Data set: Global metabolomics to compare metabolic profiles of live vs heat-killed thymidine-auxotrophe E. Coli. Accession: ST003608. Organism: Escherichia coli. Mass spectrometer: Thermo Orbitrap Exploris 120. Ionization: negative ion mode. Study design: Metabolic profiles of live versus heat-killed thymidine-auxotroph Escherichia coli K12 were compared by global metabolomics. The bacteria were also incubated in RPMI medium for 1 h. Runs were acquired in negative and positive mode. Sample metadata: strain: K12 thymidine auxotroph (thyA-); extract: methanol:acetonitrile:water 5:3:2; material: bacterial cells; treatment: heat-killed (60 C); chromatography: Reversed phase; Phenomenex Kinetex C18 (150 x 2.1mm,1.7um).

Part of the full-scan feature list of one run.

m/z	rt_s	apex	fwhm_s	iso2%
116.928	255	3.0e6	1	-
162.893	255	9.4e5	8	-
78.919	256	9.6e5	4	-
116.929	256	2.9e6	1	-
162.893	257	9.4e5	1	-
80.917	258	9.8e5	6	-
194.906	258	2.2e6	4	-
134.895	258	2.0e6	4	-
145.963	258	1.8e6	11	-
162.893	258	9.8e5	5	-
116.929	260	2.9e6	5	-
116.929	261	2.6e6	2	-
194.906	262	2.0e6	2	-
145.963	262	1.7e6	1	-
134.895	263	1.4e6	2	-
80.917	263	9.9e5	4	-
162.893	263	9.3e5	6	-
116.929	265	2.5e6	2	-
194.906	265	2.0e6	3	-
145.963	266	1.8e6	4	-
116.929	267	2.6e6	2	-
145.963	268	1.8e6	3	-
80.917	268	1.0e6	6	-
194.906	269	1.9e6	1	-
116.929	269	2.4e6	2	-
194.906	270	1.9e6	4	-
162.893	270	9.1e5	1	-
145.963	271	1.8e6	2	-
116.929	271	2.5e6	3	-
134.895	271	1.1e6	1	-
78.919	271	9.5e5	3	-
80.917	271	9.9e5	2	-
116.929	272	2.5e6	1	-
116.929	273	2.4e6	5	-
145.963	274	1.7e6	3	-
194.906	274	1.7e6	4	-
78.919	274	9.4e5	2	-
116.929	275	2.4e6	2	-
145.963	276	1.8e6	2	-
80.917	276	9.9e5	3	-
78.919	277	9.5e5	7	-
162.893	277	8.4e5	2	-
134.895	277	1.2e6	1	-
80.917	277	9.3e5	2	-
116.929	279	2.4e6	4	-
134.895	279	1.4e6	9	-
162.893	279	8.2e5	1	-
134.895	279	1.0e6	1	-
162.893	279	8.1e5	5	-
194.906	280	1.5e6	1	-
116.929	281	2.3e6	2	-
80.917	281	8.9e5	2	-
194.906	281	1.5e6	3	-
145.963	282	1.7e6	6	-
80.917	282	9.8e5	2	-
78.919	282	9.6e5	1	-
78.919	283	9.5e5	2	-
145.963	285	1.8e6	2	-
80.917	285	9.5e5	4	-
78.919	285	9.4e5	3	-
116.929	285	2.3e6	2	-
162.893	285	7.5e5	1	-
116.929	286	2.2e6	4	-
162.893	286	7.2e5	2	-
194.906	287	1.3e6	3	-
145.963	287	1.7e6	2	-
116.929	288	2.2e6	4	-
80.917	288	9.1e5	3	-
162.893	289	7.3e5	5	-
78.919	290	8.8e5	1	-
116.929	291	2.2e6	4	-
194.906	291	1.2e6	3	-
145.963	291	1.7e6	5	-
194.906	293	1.1e6	2	-
80.917	294	9.5e5	4	-
78.919	294	9.1e5	4	-
194.906	295	1.1e6	2	-
116.929	297	2.1e6	4	-
162.893	297	6.8e5	7	-
194.906	297	1.0e6	3	-
80.917	299	9.4e5	5	-
